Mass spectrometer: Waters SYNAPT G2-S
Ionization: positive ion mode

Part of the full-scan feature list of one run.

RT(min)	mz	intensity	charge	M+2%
18.96	259.2823	9.2e2	-	-
18.96	459.2826	8.9e2	-	-
18.96	427.3869	8.5e2	-	-
18.96	764.2132	7.8e2	-	-
18.96	841.6534	6.7e2	-	-
18.96	292.1884	6.0e2	-	-
18.96	810.7474	5.7e2	-	-
18.96	153.0910	5.7e2	-	-
18.96	696.6494	5.5e2	-	-
18.96	575.5012	4.9e2	-	-
18.96	491.0518	4.7e2	-	-
18.96	162.0915	4.5e2	-	-
18.96	297.2991	4.4e2	-	-
18.96	773.5893	4.0e2	-	-
18.96	223.1444	3.6e2	-	-
19.04	268.2996	1.2e3	-	-
19.04	786.5920	1.1e3	-	-
19.04	193.1455	8.5e2	-	-
19.04	327.0771	7.6e2	-	-
19.04	477.3023	6.8e2	-	-
19.04	271.1528	5.1e2	-	-
19.04	391.3410	4.8e2	-	-
19.04	717.3689	3.3e2	-	-
19.10	210.1850	1.3e3	-	-
19.10	241.2717	1.2e3	-	-
19.10	195.1569	1.1e3	-	-
19.10	608.3848	1.1e3	-	-
19.10	328.2093	9.9e2	-	-
19.10	212.1643	7.3e2	-	-
19.10	837.2193	6.4e2	-	-
19.10	831.6928	6.1e2	-	-
19.10	166.1338	5.9e2	-	-
19.10	136.0620	5.2e2	-	-
19.18	640.5831	8.0e2	-	-
19.18	652.4089	7.4e2	-	-
19.18	325.3315	5.5e2	-	-
19.18	382.2520	5.4e2	-	-
19.18	615.1728	4.9e2	-	-
19.18	634.4480	4.7e2	-	-
19.24	311.2030	1.1e3	-	-
